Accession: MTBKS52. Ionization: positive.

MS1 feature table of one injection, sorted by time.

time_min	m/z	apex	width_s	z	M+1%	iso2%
16.17	639.667	2.0e1	5	-	-	-
16.17	765.490	1.2e1	5	-	-	-
16.18	658.630	4.1e1	5	-	-	-
16.18	659.619	2.9e1	4	-	-	-
16.18	643.592	2.7e1	3	-	-	-
16.18	556.587	2.6e1	4	-	-	-
16.18	273.177	1.7e1	3	-	-	-
16.18	590.571	5.8e1	9	-	-	-
16.18	600.430	4.9e1	9	-	-	-
16.18	536.525	4.2e1	6	-	-	-
16.18	560.525	4.1e1	4	-	-	-
16.18	565.551	3.8e1	16	-	-	-
16.18	649.630	3.5e1	5	-	-	-
16.18	692.697	3.2e1	6	-	-	-
16.18	611.633	3.0e1	7	-	-	-
16.18	714.695	1.8e1	5	-	-	-
16.18	112.090	1.7e1	8	-	-	-
16.19	568.577	5.6e1	12	-	-	-
16.19	599.411	4.0e1	8	-	-	-
16.19	619.599	3.9e1	4	-	-	-
16.19	670.623	3.8e1	8	-	-	-
16.19	661.646	3.4e1	4	-	-	-
16.19	357.265	3.2e1	11	-	-	-
16.19	535.505	3.0e1	11	-	-	-
16.19	663.679	2.5e1	5	-	-	-
16.19	657.602	2.4e1	4	-	-	-
16.19	601.550	2.0e1	3	-	-	-
16.19	720.739	1.9e1	5	-	-	-
16.19	497.484	1.6e1	5	-	-	-
16.20	676.675	4.3e1	8	-	-	-
16.20	633.606	3.6e1	12	-	-	-
16.20	537.523	3.6e1	11	-	-	-
16.20	683.627	1.7e1	3	-	-	-
16.20	407.345	1.6e1	6	-	-	-
16.20	317.211	1.2e1	4	-	-	-
16.20	102.093	1.2e1	4	-	-	-
16.21	660.650	4.1e1	2	-	-	-
16.21	645.605	3.6e1	4	-	-	-
16.21	549.515	3.4e1	7	-	-	-
16.21	647.630	3.3e1	3	-	-	-
16.21	573.503	2.8e1	3	-	-	-
16.21	682.654	2.6e1	5	-	-	-
16.21	525.525	2.4e1	11	-	-	-
16.21	667.595	1.7e1	5	-	-	-
16.21	530.473	1.3e1	5	-	-	-
16.22	642.601	3.5e1	8	-	-	-
16.22	586.432	3.4e1	3	-	-	-
16.22	413.268	2.8e1	5	-	-	-
16.22	673.617	2.7e1	5	-	-	-
16.22	691.697	2.5e1	7	-	-	-
16.22	542.562	2.4e1	5	-	-	-
16.22	708.729	2.3e1	5	-	-	-
16.22	136.025	2.3e1	8	-	-	-
16.22	561.518	2.3e1	4	-	-	-
16.22	521.474	2.2e1	7	-	-	-
16.22	611.510	2.1e1	6	-	-	-
16.22	533.477	2.0e1	6	-	-	-
16.22	519.467	1.9e1	7	-	-	-
16.22	484.487	1.5e1	4	-	-	-
16.22	284.912	1.4e1	2	-	-	-
16.23	562.540	4.8e1	8	-	-	-
16.23	524.523	4.2e1	12	-	-	-
16.23	534.509	3.5e1	5	-	-	-
16.23	696.670	2.9e1	5	-	-	-
16.23	243.890	2.5e1	3	-	-	-
16.23	182.965	2.3e1	10	-	-	-
16.23	391.287	1.8e1	7	-	-	-
16.24	628.584	3.5e1	6	-	-	-
16.24	313.244	3.1e1	3	-	-	-
16.24	686.661	3.1e1	4	-	-	-
16.24	508.486	3.1e1	10	-	-	-
16.24	600.548	2.6e1	4	-	-	-
16.24	489.346	1.6e1	4	-	-	-
16.24	811.511	1.3e1	5	-	-	-
16.24	636.641	5.7e1	7	-	-	-
16.24	540.550	4.3e1	23	1	40	-
16.24	609.624	3.8e1	5	-	-	-
16.24	612.638	3.2e1	6	-	-	-
16.24	782.573	2.0e1	10	-	-	-
16.24	556.578	1.9e1	5	-	-	-
16.24	507.481	1.7e1	5	-	-	-
16.24	245.880	1.7e1	6	-	-	-
16.25	644.604	4.9e1	4	-	-	-
16.25	510.510	3.1e1	7	-	-	-
16.25	539.540	2.5e1	6	-	-	-
16.25	758.740	1.8e1	4	-	-	-
16.25	217.111	1.8e1	5	-	-	-
16.26	635.630	4.8e1	9	-	-	-
16.26	617.581	3.6e1	7	-	-	-
16.26	720.727	2.3e1	6	-	-	-
16.26	513.519	2.2e1	3	-	-	-
16.26	543.579	1.1e1	5	-	-	-
16.27	223.067	4.5e1	3	-	-	-
16.27	534.497	3.9e1	5	-	-	-
16.27	577.551	3.9e1	13	-	-	-
16.27	143.963	3.8e1	13	-	-	-
16.27	445.128	3.8e1	3	-	-	-
16.27	614.575	3.6e1	8	-	-	-
16.27	372.105	3.5e1	3	-	-	-
16.27	629.576	2.8e1	8	-	-	-
16.27	546.508	2.3e1	8	-	-	-
16.27	751.540	1.9e1	5	-	-	-
16.27	728.708	1.8e1	6	-	-	-
16.27	105.957	1.4e1	13	-	-	-
16.28	675.647	3.3e1	3	-	-	-
16.28	637.649	2.9e1	5	-	-	-
16.28	673.642	2.5e1	9	-	-	-
16.28	443.343	2.2e1	4	-	-	-
16.29	664.665	5.4e1	18	1	57	-
16.29	607.597	5.0e1	8	-	-	-
16.29	660.641	4.3e1	4	-	-	-
16.29	671.624	2.3e1	4	-	-	-
16.29	728.692	2.1e1	9	-	-	-
16.29	498.497	2.1e1	4	-	-	-
16.29	761.589	1.3e1	6	-	-	-
16.29	649.642	4.7e1	15	-	-	-
16.29	182.192	4.5e1	7	-	-	-
16.29	581.582	3.7e1	7	-	-	-
16.29	549.521	2.9e1	9	-	-	-
16.29	561.525	2.4e1	5	-	-	-
16.29	520.491	2.4e1	10	-	-	-
16.29	714.687	2.4e1	9	-	-	-
16.29	542.569	2.3e1	4	-	-	-
16.29	745.669	1.8e1	5	-	-	-
16.29	500.523	1.5e1	7	-	-	-
16.29	136.028	1.3e1	4	-	-	-
16.30	588.549	4.4e1	27	-	-	-
16.30	619.598	4.2e1	3	-	-	-
16.30	623.618	3.9e1	7	-	-	-
16.30	631.582	3.3e1	13	-	-	-
16.30	570.602	3.1e1	12	-	-	-
16.30	313.240	3.0e1	4	-	-	-
16.30	937.575	2.3e1	5	-	-	-
16.30	521.479	2.2e1	5	-	-	-
16.30	717.705	1.7e1	5	-	-	-
16.30	927.264	1.6e1	5	-	-	-
16.30	494.464	1.5e1	3	-	-	-
16.31	336.323	4.8e1	7	-	-	-
16.31	603.560	3.9e1	3	-	-	-
16.31	687.652	2.3e1	4	-	-	-
16.31	497.488	2.0e1	3	-	-	-
16.31	273.173	1.4e1	3	-	-	-
16.31	186.979	1.4e1	4	-	-	-
16.32	630.603	3.6e1	6	-	-	-
16.32	661.636	3.4e1	2	-	-	-
16.32	532.492	2.5e1	5	-	-	-
16.32	518.466	1.7e1	4	-	-	-
16.32	145.957	1.6e1	5	-	-	-
16.33	602.561	4.6e1	17	-	-	-
16.33	619.590	4.3e1	2	-	-	-
16.33	643.590	3.4e1	6	-	-	-
16.33	718.709	3.2e1	3	-	-	-
16.33	606.288	3.1e1	5	-	-	-
16.33	583.603	3.0e1	3	-	-	-
16.33	597.613	2.7e1	4	-	-	-
16.33	555.582	2.1e1	6	-	-	-
16.33	707.725	1.4e1	3	-	-	-
16.34	579.563	3.6e1	4	-	-	-
16.34	663.469	2.9e1	20	-	-	-
16.34	937.598	2.6e1	11	-	-	-
16.34	710.648	2.4e1	4	-	-	-
16.34	558.499	2.1e1	4	-	-	-
16.34	752.716	1.9e1	8	-	-	-
16.34	679.443	1.8e1	5	-	-	-
16.35	624.640	5.4e1	16	-	-	-
16.35	587.528	2.7e1	6	-	-	-
16.35	482.468	2.1e1	5	-	-	-
16.35	526.433	1.4e1	4	-	-	-
16.35	567.566	4.3e1	11	-	-	-
16.35	659.619	4.1e1	3	-	-	-
16.35	690.690	3.2e1	8	1	70	-
16.35	546.499	2.6e1	5	-	-	-
16.35	613.538	2.4e1	9	-	-	-
16.35	665.451	1.9e1	3	-	-	-
16.35	544.487	1.9e1	3	-	-	-
16.36	676.664	4.8e1	8	-	-	-
16.36	617.572	4.4e1	5	-	-	-
16.36	638.663	4.2e1	7	-	-	-
16.36	635.617	4.1e1	6	-	-	-
16.36	656.603	3.9e1	4	-	-	-
16.36	560.527	3.4e1	6	-	-	-
16.36	563.544	2.9e1	4	-	-	-
16.36	103.959	2.5e1	31	-	-	-
16.36	407.335	2.4e1	6	-	-	-
16.36	683.639	2.3e1	4	-	-	-
16.36	556.588	2.3e1	9	-	-	-
16.36	469.359	2.0e1	6	-	-	-
16.37	616.582	4.4e1	6	-	-	-
16.37	589.547	3.6e1	12	-	-	-
16.37	881.622	2.6e1	3	-	-	-
16.37	443.342	2.6e1	17	-	-	-
16.37	521.489	2.3e1	4	-	-	-
16.37	494.472	2.0e1	3	-	-	-
16.37	102.088	2.0e1	3	-	-	-
16.38	550.538	5.2e1	34	-	-	-
16.38	579.575	4.8e1	5	-	-	-
16.38	522.500	4.2e1	6	-	-	-
16.38	637.649	3.9e1	8	-	-	-
16.38	591.572	3.7e1	4	-	-	-
16.38	631.592	3.6e1	5	-	-	-
16.38	523.500	2.7e1	17	-	-	-
16.38	698.641	2.6e1	7	-	-	-
16.39	620.617	5.7e1	6	-	-	-
16.39	633.609	4.9e1	10	-	-	-
16.39	146.987	4.3e1	7	-	-	-
16.39	619.598	3.8e1	3	-	-	-
16.39	700.662	3.7e1	4	-	-	-
16.39	704.688	3.5e1	5	-	-	-
16.39	661.647	3.3e1	5	-	-	-
16.39	651.668	2.6e1	6	-	-	-
16.39	506.469	2.4e1	4	-	-	-
16.39	716.700	2.3e1	5	-	-	-
16.39	938.587	1.3e1	3	-	-	-
16.40	568.583	5.6e1	11	1	53	-
16.40	582.602	4.7e1	6	-	-	-
16.40	614.565	4.1e1	7	-	-	-
16.40	645.601	3.3e1	5	-	-	-
16.40	656.615	3.2e1	4	-	-	-
16.40	535.498	2.9e1	9	-	-	-
16.40	273.169	1.8e1	9	-	-	-
16.40	518.460	1.7e1	3	-	-	-
16.40	129.989	1.3e1	6	-	-	-
16.40	124.091	1.2e1	12	-	-	-
16.40	510.500	4.1e1	26	1	47	-
16.40	526.529	3.6e1	9	1	33	-
16.40	688.670	3.6e1	6	-	-	-
16.40	684.627	3.2e1	4	-	-	-
16.40	615.552	2.9e1	7	-	-	-
16.40	708.502	1.5e1	6	-	-	-
16.41	662.655	4.9e1	13	-	-	-
16.41	678.690	3.2e1	5	-	-	-
16.41	581.573	3.2e1	4	-	-	-
16.41	243.887	2.2e1	5	-	-	-
16.41	141.989	1.8e1	7	-	-	-
16.41	491.439	1.3e1	4	-	-	-
16.41	393.307	1.1e1	5	-	-	-
16.42	666.680	4.4e1	5	-	-	-
16.42	616.588	3.8e1	4	-	-	-
16.42	679.686	3.2e1	7	-	-	-
16.42	385.302	2.7e1	10	-	-	-
16.42	543.452	1.8e1	5	-	-	-
16.42	597.520	1.6e1	5	-	-	-
16.43	650.655	5.1e1	14	-	-	-
16.43	638.654	4.3e1	4	-	-	-
16.43	146.984	4.3e1	36	-	-	-
16.43	788.608	2.1e1	6	-	-	-
16.43	506.481	1.7e1	5	-	-	-
16.43	182.965	1.7e1	6	-	-	-
16.43	640.682	1.7e1	4	-	-	-
16.44	618.593	5.8e1	6	-	-	-
16.44	673.646	2.8e1	4	-	-	-
16.44	143.967	2.4e1	9	-	-	-
16.44	556.457	1.6e1	6	-	-	-
16.45	524.518	4.2e1	11	-	-	-
16.45	184.992	2.5e1	8	-	-	-
16.45	532.481	2.4e1	14	-	-	-
16.45	789.625	2.2e1	4	-	-	-
16.45	793.569	2.1e1	2	-	-	-
16.46	554.570	5.0e1	12	-	-	-
16.46	605.578	4.3e1	11	-	-	-
16.46	617.585	4.1e1	11	-	-	-
16.46	399.321	2.1e1	3	-	-	-
16.46	621.431	1.9e1	3	-	-	-
16.46	635.438	1.5e1	5	-	-	-
16.46	401.291	4.5e1	7	-	-	-
16.46	217.111	2.5e1	9	-	-	-
16.46	587.532	2.4e1	2	-	-	-
16.46	140.996	2.3e1	7	-	-	-
16.46	763.531	2.0e1	6	-	-	-
16.46	685.650	2.0e1	5	-	-	-
16.47	616.574	4.5e1	6	-	-	-
16.47	536.515	4.2e1	2	-	-	-
16.47	642.601	3.8e1	14	-	-	-
16.47	313.240	3.2e1	5	-	-	-
16.47	670.620	3.2e1	4	-	-	-
16.47	655.606	2.9e1	5	-	-	-
16.47	542.568	2.1e1	4	-	-	-
16.48	604.589	5.5e1	9	-	-	-
16.48	593.584	4.3e1	15	-	-	-
16.48	633.617	4.2e1	12	-	-	-
16.48	690.684	3.9e1	13	-	-	-
16.48	595.588	3.8e1	4	-	-	-
16.48	565.555	3.6e1	3	-	-	-
16.48	563.539	3.5e1	6	-	-	-
16.48	103.958	2.8e1	7	-	-	-
16.48	749.554	2.4e1	3	-	-	-
16.48	509.481	2.2e1	4	-	-	-
16.48	612.651	2.0e1	7	-	-	-
16.48	713.661	1.9e1	8	-	-	-
16.48	513.534	1.5e1	4	-	-	-
16.48	810.579	1.5e1	6	-	-	-
16.49	572.520	3.3e1	4	-	-	-
16.49	519.458	2.4e1	10	-	-	-
16.49	494.469	2.2e1	5	-	-	-
16.49	327.256	1.9e1	9	-	-	-
16.49	554.458	1.6e1	4	-	-	-
16.50	577.553	4.1e1	13	-	-	-
16.50	581.582	4.0e1	6	-	-	-
16.50	645.609	3.7e1	10	-	-	-
16.50	567.575	3.4e1	9	-	-	-
16.50	720.706	3.1e1	5	-	-	-
16.50	571.493	2.6e1	8	-	-	-
16.50	583.598	2.3e1	4	-	-	-
16.50	724.679	2.0e1	3	-	-	-
16.50	170.098	1.7e1	5	-	-	-
16.51	676.664	4.3e1	7	-	-	-
16.51	357.268	3.4e1	8	-	-	-
16.51	686.650	3.3e1	5	-	-	-
16.51	700.558	3.3e1	7	-	-	-
16.51	710.681	2.3e1	6	-	-	-
16.51	610.195	5.6e1	4	-	-	-
16.51	611.191	4.2e1	7	1	57	-
16.51	644.614	4.2e1	7	-	-	-
16.51	574.529	3.9e1	11	-	-	-
16.51	522.501	3.2e1	4	-	-	-
16.51	601.552	2.9e1	5	-	-	-
16.51	385.293	2.8e1	8	-	-	-
16.51	520.501	2.8e1	4	-	-	-
16.51	702.691	2.3e1	5	-	-	-
16.52	646.624	5.3e1	18	-	-	-
16.52	630.597	4.9e1	28	-	-	-
16.52	621.611	4.4e1	7	-	-	-
16.52	665.657	3.5e1	6	-	-	-
16.52	537.509	3.0e1	8	-	-	-
16.52	654.614	3.0e1	6	-	-	-
16.52	678.697	3.0e1	3	-	-	-
16.52	751.525	2.3e1	18	-	-	-
16.52	528.555	2.0e1	2	-	-	-
16.52	371.281	1.9e1	5	-	-	-
16.53	552.551	5.6e1	9	-	-	-
16.53	562.536	4.5e1	7	-	-	-
16.53	603.564	4.0e1	10	-	-	-
16.53	143.962	1.8e1	11	-	-	-
16.53	930.612	1.6e1	3	-	-	-
16.53	545.483	1.6e1	8	-	-	-
16.54	550.546	4.8e1	6	-	-	-
16.54	692.689	4.4e1	11	-	-	-
16.54	610.609	4.4e1	6	-	-	-
16.54	591.568	3.7e1	5	-	-	-
16.54	324.329	3.2e1	5	-	-	-
16.54	559.495	3.0e1	14	-	-	-
16.54	102.130	2.9e1	32	-	-	-
16.54	575.534	2.8e1	6	-	-	-
16.54	542.562	2.5e1	4	-	-	-
16.54	752.713	1.8e1	4	-	-	-
16.54	927.254	1.5e1	10	-	-	-
16.54	477.413	1.1e1	6	-	-	-
16.55	607.586	4.5e1	4	-	-	-
16.55	637.640	3.5e1	6	-	-	-
16.55	629.575	3.1e1	9	-	-	-
16.55	643.595	2.4e1	4	-	-	-
16.55	712.684	2.1e1	6	-	-	-
16.55	613.176	1.1e1	5	-	-	-
16.56	546.502	2.7e1	12	-	-	-
16.56	547.499	2.5e1	6	-	-	-
16.56	705.714	2.3e1	8	-	-	-
16.56	473.353	2.1e1	6	-	-	-
16.56	492.450	1.4e1	4	-	-	-
16.57	636.626	5.0e1	4	-	-	-
16.57	391.295	3.7e1	4	-	-	-
16.57	558.505	2.9e1	8	-	-	-
16.57	531.442	2.1e1	5	-	-	-
16.57	555.565	2.1e1	4	-	-	-
16.57	341.266	2.0e1	3	-	-	-
16.57	489.350	1.8e1	7	-	-	-
16.57	644.600	4.8e1	4	-	-	-
16.57	577.543	3.7e1	7	-	-	-
16.57	704.698	3.5e1	10	-	-	-
16.57	560.518	3.0e1	5	-	-	-
16.57	103.960	2.8e1	4	-	-	-
16.57	526.436	2.5e1	6	-	-	-
16.57	740.655	1.6e1	4	-	-	-
16.58	664.662	4.9e1	4	-	-	-
16.58	656.602	4.0e1	5	-	-	-
16.58	686.656	3.8e1	7	-	-	-
16.58	401.292	3.5e1	8	-	-	-
16.58	507.465	2.3e1	3	-	-	-
16.58	261.135	1.3e1	7	-	-	-
16.59	676.652	4.7e1	7	-	-	-
16.59	688.663	3.3e1	9	-	-	-
16.59	508.487	2.5e1	14	-	-	-
16.59	683.623	2.1e1	4	-	-	-
16.59	691.492	1.9e1	5	-	-	-
16.59	440.365	1.4e1	7	-	-	-
16.60	554.564	4.8e1	12	-	-	-
16.60	610.623	4.5e1	15	-	-	-
16.60	689.671	2.7e1	5	-	-	-
16.60	495.463	1.8e1	4	-	-	-
16.60	504.454	1.0e1	3	-	-	-
16.61	578.571	5.8e1	4	-	-	-
16.61	568.583	5.4e1	6	-	-	-
16.61	613.520	3.7e1	6	-	-	-
16.61	539.537	2.9e1	6	-	-	-
16.61	629.559	2.4e1	3	-	-	-
16.61	545.477	2.0e1	4	-	-	-
16.61	484.492	1.7e1	5	-	-	-
16.61	649.442	1.0e1	4	-	-	-
16.62	621.616	4.8e1	5	-	-	-
16.62	526.533	3.6e1	10	-	-	-
16.62	642.581	3.1e1	5	-	-	-
